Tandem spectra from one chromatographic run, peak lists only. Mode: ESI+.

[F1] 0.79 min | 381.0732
156.0353=6
171.0659=5
192.0441=8
200.0438=4
201.0543=27
202.0609=100
203.0537=9
265.0693=4
290.0840=5
291.1020=5
292.0852=5
293.0968=9
297.1331=5

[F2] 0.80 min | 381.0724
127.0371=3
156.0362=3
171.0442=4
192.0450=5
193.0559=2
200.0471=5
201.0496=10
202.0603=100
203.0663=7
292.0903=5
293.0991=10
344.1371=3
381.0772=5

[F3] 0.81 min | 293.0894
60.0582=4
69.0314=7
89.0063=4
98.9762=4
102.0153=7
104.0186=4
111.0224=7
120.0233=10
129.0368=6
132.0221=6
134.0214=4
147.0317=8
148.0334=8
156.0376=18
158.9956=4
162.0365=7
163.0467=6
165.0408=12
171.0405=28
180.0417=4
184.0527=5
192.0468=5
193.0550=19
202.0602=100
203.0637=4
204.0531=4
221.0272=8
279.0919=3

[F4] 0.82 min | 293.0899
97.0298=7
98.9837=5
102.0149=4
111.0205=19
116.9926=5
120.0268=11
129.0297=12
134.0277=5
138.0268=9
139.0326=6
140.0186=5
141.0292=4
145.0306=12
147.0359=9
150.0322=5
153.0299=5
156.0408=16
158.9958=4
161.0217=5
162.0350=8
171.0402=27
184.0510=16
184.1263=6
193.0577=20
201.0493=13
202.0620=100
203.0647=10
221.0366=6

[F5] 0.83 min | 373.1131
69.0380=4
85.0307=10
97.0298=8
109.0325=5
127.0395=7
150.0341=7
153.0278=5
156.0336=6
159.0072=5
161.0667=6
162.0479=4
175.0803=4
184.0712=7
192.0479=49
193.0624=14
194.0706=36
201.0516=100
202.0551=32
210.0473=8
221.0433=5
245.0476=5
281.0546=15
282.0784=21
282.1712=7
283.0874=17
285.1125=10
290.0970=5

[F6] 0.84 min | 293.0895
69.0300=5
80.0010=4
85.0264=8
103.0360=5
111.0183=4
114.0577=6
115.0379=5
119.0193=5
120.0273=8
125.0161=7
129.0569=7
130.0481=8
134.0222=7
147.0321=6
150.0371=6
153.0349=7
156.0344=10
166.0868=8
171.0422=19
184.0539=5
193.0532=10
193.0915=7
194.0714=4
202.0595=100
202.9250=5
259.2119=5
276.0432=4

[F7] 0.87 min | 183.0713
65.0377=10
69.0333=100
73.0293=5
79.0627=5
81.0342=8
81.0725=9
83.0488=17
85.0278=33
87.0434=7
91.0552=24
94.0679=5
95.0470=5
96.0504=6
107.0739=4
109.0625=6
111.0433=11
123.0440=8
136.0716=10
147.0402=7

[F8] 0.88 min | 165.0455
65.0376=14
65.0604=9
67.0526=11
68.0935=7
69.0350=10
71.0103=8
77.0410=18
78.0509=7
79.0553=50
81.0350=32
81.0691=43
82.0702=7
83.0434=6
85.0207=9
86.0353=7
89.0387=7
91.0539=100
92.0569=10
93.0657=8
94.0410=6
95.0168=6
95.0484=18
105.0465=6
119.0491=11
120.0875=7
121.0641=13
134.0356=6
147.0447=12

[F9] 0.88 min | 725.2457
123.0455=13
135.0873=2
137.0588=7
145.0495=4
147.0438=7
155.0641=3
163.0604=5
165.0545=64
166.0609=7
167.0659=3
180.0987=2
181.0489=3
183.0648=100
184.0692=9
201.0760=11
211.0793=2
215.1445=2
267.0873=11
309.0953=5
309.1436=2
325.1382=2
327.0972=6
327.2100=2
345.1149=5
347.1158=3
365.1329=4
373.1243=2
419.3036=3

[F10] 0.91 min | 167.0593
67.0593=10
69.0337=6
77.0386=49
79.0540=22
81.0338=100
81.0706=23
83.0477=19
84.9612=7
85.0305=8
91.0527=33
92.0576=6
93.0698=33
94.0370=6
95.0437=6
95.0885=19
96.0514=8
103.0522=10
104.0667=6
105.0731=9
107.0476=16
108.0501=7
109.0269=5
117.0610=5
120.0859=11
121.0666=24
123.0056=7
123.0274=8
125.0566=7

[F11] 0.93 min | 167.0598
67.0535=15
77.0384=53
79.0542=41
80.0593=5
81.0333=100
81.0719=20
82.0339=5
83.0490=25
85.0618=5
91.0538=35
93.0724=28
95.0104=7
95.0859=18
97.0644=5
103.0512=11
105.0678=12
107.0496=5
110.0695=6
119.0467=5
120.0799=16
121.0650=23
123.0048=7
123.0449=5
125.0624=6
133.0860=5
137.0246=6
149.0644=6
149.1000=5

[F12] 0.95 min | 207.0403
68.9985=66
87.0033=7
88.0273=6
93.0776=5
101.0243=32
111.0071=91
112.0062=6
129.0151=18
134.0940=11
139.0020=100
143.0347=11
164.1041=6

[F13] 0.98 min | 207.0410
68.9970=50
101.0237=32
111.0080=100
125.0245=5
129.0174=15
132.0757=5
139.0027=81
140.0036=5
143.0333=14
145.0341=5
166.0811=6

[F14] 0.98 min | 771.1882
340.0985=5
463.0857=62
464.0897=12
464.1400=8
625.1328=100
626.1314=30
771.1962=37

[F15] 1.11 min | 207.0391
68.9988=54
101.0213=42
111.0088=100
119.0302=5
129.0199=15
139.0023=71
143.0318=11

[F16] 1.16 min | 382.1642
81.0323=7
85.0279=3
99.0447=4
107.0474=6
109.0303=3
121.0653=17
125.0608=5
139.0725=4
149.0629=12
167.0706=100
168.0753=13
169.1000=4
180.0800=4
252.0874=4

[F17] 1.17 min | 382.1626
81.0333=10
107.0474=9
109.0256=4
121.0642=14
123.0895=5
125.0646=3
139.0744=7
140.0876=3
145.0466=6
149.0593=40
167.0703=100
168.0784=12
185.0792=7
237.2533=3
305.9070=3

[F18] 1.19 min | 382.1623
81.0349=3
107.0483=3
121.0647=12
122.0735=3
123.0550=5
125.0618=4
139.0744=5
149.0588=18
149.1178=2
167.0705=100
168.0737=6
186.0751=2

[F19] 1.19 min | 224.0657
59.0141=3
68.9959=27
87.0039=3
101.0231=41
106.0183=2
111.0092=47
112.0092=3
115.0018=5
129.0188=20
139.0023=100
140.0031=7
143.0356=17
147.0269=3
153.0228=3
157.0179=5
171.0307=4

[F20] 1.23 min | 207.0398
68.9958=73
70.0015=4
83.0148=3
87.0054=11
101.0229=54
111.0073=100
112.0123=9
115.0009=6
125.0206=5
129.0190=11
139.0021=68
140.0037=4
143.0386=11
147.0271=3
157.0136=3

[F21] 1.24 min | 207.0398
68.9980=48
87.0089=9
101.0242=36
108.1042=5
111.0083=96
112.0107=3
114.9998=8
125.0182=4
129.0202=14
139.0028=100
140.0069=3
143.0340=16
178.0615=3

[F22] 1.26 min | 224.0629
68.9980=17
87.0057=4
99.0384=2
101.0231=30
111.0086=38
112.0114=2
115.0007=6
119.0367=3
129.0206=16
130.0192=3
139.0017=100
140.0008=5
143.0339=28
143.1044=2
147.0371=3
153.0131=4
154.0345=2
157.0165=6
171.0299=8

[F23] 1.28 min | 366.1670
69.0338=4
79.0557=5
81.0678=6
83.0482=4
85.0281=8
93.0690=6
95.0863=21
105.0692=14
107.0883=4
123.0797=72
124.0865=4
125.0606=10
126.0619=3
133.0659=6
151.0756=100
151.1454=3
152.0741=7
169.0842=14
170.0992=4
180.0813=3
199.0943=4

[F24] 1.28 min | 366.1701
79.0544=4
80.0574=3
81.0693=13
83.0483=3
85.0284=3
93.0684=3
95.0838=10
96.0906=4
105.0698=12
106.0685=3
107.0860=3
121.0667=3
123.0790=66
124.0829=6
125.0594=14
125.0875=3
127.0420=3
133.0626=5
151.0759=100
152.0764=10
169.0846=11
169.1233=3
170.0957=3
193.1169=3
198.1034=3

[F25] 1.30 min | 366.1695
79.0545=3
81.0674=6
83.0490=6
93.0689=4
95.0862=11
97.0241=3
105.0421=3
105.0709=27
109.0636=4
123.0795=56
124.0849=8
125.0585=6
127.0538=4
133.0638=6
145.0499=5
151.0759=100
152.0818=6
169.0855=12
180.0868=3

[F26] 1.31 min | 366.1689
79.0538=11
81.0315=3
81.0690=20
82.0743=4
83.0500=10
85.0294=5
93.0732=5
95.0851=29
96.0902=5
105.0711=22
107.0847=5
109.0661=4
111.0406=3
123.0815=71
124.0815=4
125.0615=17
127.0376=4
127.0763=5
131.0431=4
133.0746=5
145.0499=3
149.0972=3
151.0754=100
152.0782=13
153.0769=3
167.0703=5
169.0886=11
170.0869=5

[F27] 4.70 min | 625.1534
99.0446=3
287.0529=13
448.1185=5
463.0871=100
464.0880=24
465.0826=15

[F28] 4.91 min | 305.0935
67.0553=3
69.0322=5
77.0381=8
79.0533=20
80.0594=2
80.0813=3
81.0339=2
81.0691=17
82.0711=2
91.0546=22
92.0642=4
94.0429=3
95.0483=6
105.0336=100
106.0368=7
107.0483=6
109.0656=19
111.0421=3
119.0508=15
123.0437=10
136.0515=4
137.0595=22
147.0384=4
165.0534=13
193.1139=3
238.0242=2

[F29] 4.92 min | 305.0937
65.0378=3
67.0531=4
69.0326=7
77.0378=11
79.0561=8
81.0324=3
81.0699=21
82.0730=3
91.0530=28
92.0584=2
95.0515=5
105.0329=100
106.0343=7
107.0482=2
109.0645=21
119.0485=13
120.0484=3
121.0252=2
121.0610=2
123.0434=14
135.0436=2
137.0593=19
138.0630=3
147.0462=5
153.0527=3
165.0553=17

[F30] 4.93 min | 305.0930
69.0318=3
71.0108=2
77.0372=16
79.0555=7
80.0578=2
81.0338=4
81.0698=31
82.0713=3
85.0673=3
91.0541=20
95.0510=3
105.0337=100
106.0390=7
107.0518=3
109.0658=18
119.0475=13
123.0406=5
135.0441=3
137.0595=22
147.0468=4
165.0549=11

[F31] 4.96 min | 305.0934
67.0592=3
69.0321=8
77.0383=12
79.0552=16
80.0567=3
81.0393=3
81.0697=37
82.0727=2
91.0550=31
93.0693=3
95.0162=2
95.0486=10
97.0263=3
105.0331=100
106.0378=12
107.0493=4
109.0659=25
110.0676=5
119.0491=22
120.0540=5
121.0514=2
123.0470=11
135.0484=4
136.0476=3
137.0600=16
147.0465=5
165.0553=14
165.1361=3

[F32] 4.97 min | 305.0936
69.0328=4
77.0364=10
79.0535=16
81.0333=3
81.0699=28
82.0756=2
91.0544=38
95.0503=8
105.0337=100
106.0358=6
107.0493=3
108.0529=3
109.0656=20
110.0676=3
119.0492=15
120.0502=2
123.0433=12
135.0459=4
137.0596=26
138.0639=3
147.0426=2
165.0547=15
166.0578=3

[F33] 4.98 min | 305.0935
65.0373=3
67.0536=2
69.0332=10
77.0373=20
78.0419=3
79.0534=14
80.0592=2
81.0326=3
81.0708=35
82.0744=4
91.0538=25
94.0370=4
95.0492=8
103.0534=3
105.0336=100
106.0390=6
107.0470=4
109.0642=26
119.0503=21
120.0527=4
123.0428=11
135.0488=3
137.0605=22
138.0594=2
147.0419=4
165.0543=15

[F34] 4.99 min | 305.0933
69.0313=6
71.0101=2
77.0393=8
79.0547=9
81.0325=5
81.0704=22
91.0552=22
93.0685=2
95.0487=6
104.0470=2
105.0334=100
106.0386=6
107.0512=2
109.0649=17
119.0477=20
123.0407=5
137.0597=15
138.0635=3
147.0497=4
163.0426=2
163.1096=2
165.0559=13

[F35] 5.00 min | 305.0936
62.0401=2
67.0542=4
69.0348=4
71.9276=2
77.0402=8
78.0410=2
79.0547=13
81.0345=4
81.0696=32
82.0706=3
91.0546=25
93.0687=3
95.0449=5
105.0340=100
106.0382=9
107.0496=2
109.0650=29
110.0713=2
119.0482=21
123.0458=7
137.0618=17
138.0610=3
147.0450=4
165.0536=16

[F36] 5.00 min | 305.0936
69.0326=7
77.0382=7
79.0540=13
81.0333=3
81.0699=22
82.0709=2
91.0539=17
92.0556=4
94.0423=2
95.0510=5
97.0268=2
105.0336=100
106.0417=3
107.0483=4
109.0637=35
110.0720=2
119.0487=22
123.0463=8
137.0584=20
138.0633=2
147.0449=5
165.0547=9

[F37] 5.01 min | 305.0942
69.0346=4
77.0379=11
79.0521=15
81.0332=2
81.0696=21
82.0755=2
91.0536=23
92.0573=3
95.0482=5
97.0346=4
105.0334=100
106.0362=8
107.0481=3
109.0638=20
111.0456=2
119.0495=17
120.0496=2
123.0437=8
137.0578=20
165.0563=11
166.0546=2

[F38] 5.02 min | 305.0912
69.0338=8
71.0119=2
77.0377=13
79.0539=14
81.0366=4
81.0700=22
91.0559=18
92.0566=3
93.0685=2
95.0493=6
98.9997=2
105.0335=100
106.0353=10
109.0667=20
110.0670=4
119.0477=23
120.0484=2
121.0637=2
123.0456=10
137.0585=25
165.0552=14

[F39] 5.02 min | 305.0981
67.0562=2
69.0310=3
71.0184=2
77.0386=10
79.0539=13
81.0695=27
91.0539=22
95.0486=7
97.0298=2
105.0334=100
106.0388=9
107.0490=2
109.0660=25
119.0491=22
120.0546=3
123.0425=6
135.0406=3
137.0589=22
147.0464=3
148.0405=2
165.0562=11

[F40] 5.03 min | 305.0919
66.0530=2
69.0325=8
77.0381=8
79.0544=10
81.0368=4
81.0686=26
82.0699=3
91.0544=29
92.0594=3
95.0504=6
97.0595=3
105.0337=100
106.0402=5
107.0493=5
109.0641=22
110.0706=2
119.0509=12
120.0485=4
123.0442=9
137.0600=20
138.0694=3
147.0400=4
165.0551=13

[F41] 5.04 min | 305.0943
69.0338=7
71.0122=2
77.0382=7
79.0567=13
81.0334=6
81.0703=25
82.0380=2
82.0702=4
91.0540=29
92.0564=3
95.0515=5
105.0338=100
106.0371=9
108.0536=2
109.0638=31
111.0455=2
119.0488=27
121.0644=2
123.0458=10
137.0578=22
138.0653=3
147.0425=2
165.0527=10
303.0333=3

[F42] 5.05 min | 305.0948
65.0389=3
69.0324=4
71.0099=3
77.0390=13
79.0545=15
81.0342=3
81.0693=31
91.0544=30
92.0574=3
93.0649=2
94.0477=2
95.0475=6
97.0318=4
105.0337=100
106.0357=11
107.0432=2
109.0647=20
119.0501=17
123.0425=12
137.0600=22
138.0609=4
147.0427=3
147.0840=3
165.0549=14

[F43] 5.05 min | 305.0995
65.0447=3
67.0532=4
69.0330=5
77.0379=13
79.0539=11
80.0602=3
81.0321=4
81.0695=35
82.0755=3
91.0545=25
95.0477=4
105.0335=100
106.0368=9
109.0644=33
111.0427=3
119.0506=17
123.0427=8
136.0894=2
137.0603=24
165.0545=11

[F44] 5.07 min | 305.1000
67.0538=3
69.0341=6
71.0117=4
77.0371=15
78.0440=3
79.0536=17
81.0349=4
81.0692=37
82.0722=3
91.0531=39
92.0603=5
95.0480=10
105.0337=100
106.0369=11
107.0444=9
109.0654=27
110.0714=6
119.0505=26
120.0514=5
123.0435=11
135.0434=3
137.0569=29
138.0631=4
147.0428=4
165.0554=17
166.0575=3
280.1487=2

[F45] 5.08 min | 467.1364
77.0374=5
81.0313=4
81.0650=5
85.0291=12
91.0395=6
97.0290=15
105.0327=100
105.0823=4
106.0384=7
107.0468=4
109.0683=16
111.0475=5
119.0493=16
120.0501=5
123.0409=8
127.0394=7
137.0597=24
138.0665=3
145.0484=7
147.0424=12
165.0516=63
166.0560=9
183.0605=11
251.0680=4
287.0928=12
288.1247=4
303.0583=9
304.0515=7

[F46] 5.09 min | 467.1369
69.0388=3
77.0370=5
79.0519=3
81.0326=4
81.0687=6
85.0283=21
87.0416=8
87.0656=4
91.0519=10
105.0331=100
106.0365=7
109.0260=5
109.0641=8
119.0493=27
127.0389=13
136.0444=4
137.0604=18
145.0524=11
147.0472=12
148.0508=3
165.0556=72
166.0589=7
167.0699=4
183.0613=9
251.0676=4
287.0848=15
303.0468=19
304.0519=7

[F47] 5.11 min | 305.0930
69.0348=3
71.0125=3
77.0393=10
79.0544=17
81.0330=7
81.0693=29
82.0709=2
91.0534=15
93.0325=2
105.0336=100
106.0374=6
107.0461=5
109.0647=23
110.0710=3
119.0502=21
123.0456=5
137.0607=15
138.0638=2
147.0465=5
165.0549=10

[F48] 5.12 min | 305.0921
65.0390=2
69.0340=6
77.0402=13
78.0456=2
79.0538=21
81.0329=6
81.0699=38
91.0548=16
92.0558=2
95.0495=7
105.0329=100
106.0385=14
107.0446=3
109.0651=38
110.0682=3
111.0473=2
119.0489=24
123.0458=5
137.0594=23
147.0409=5
165.0554=16

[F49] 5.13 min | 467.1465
69.0350=3
77.0381=5
81.0705=7
85.0309=19
86.0305=3
87.0439=4
91.0559=6
97.0288=8
105.0337=100
106.0412=6
109.0282=4
109.0648=13
119.0494=15
123.0449=9
127.0404=8
135.0411=3
137.0590=21
145.0487=6
147.0439=10
165.0542=61
166.0552=13
183.0641=9
287.0877=10
303.0489=18
304.0444=4
304.0843=5
305.1053=5
467.1507=4

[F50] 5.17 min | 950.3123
105.0330=4
105.0529=6
147.0422=11
163.0443=4
165.0624=5
183.0633=4
287.0906=53
288.1000=10
305.1030=100
306.1061=13
307.1025=3
467.1531=13
468.1749=4
484.1758=11
484.2332=7

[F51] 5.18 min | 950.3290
105.0343=7
147.0445=5
148.0487=3
165.0552=5
183.0680=3
287.0915=46
288.0925=15
304.7664=3
305.1042=100
306.1087=23
467.1520=17
468.1869=3
484.1943=15
485.1768=5
487.1660=3

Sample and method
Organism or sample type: Eremophila verticillata
MS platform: micrOTOF-Q II
Material: leaf extract
Setting: southwestern temperate
Phylogenetic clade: h3
Data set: Plant tribe Myoporeae: 291 species and subspecies
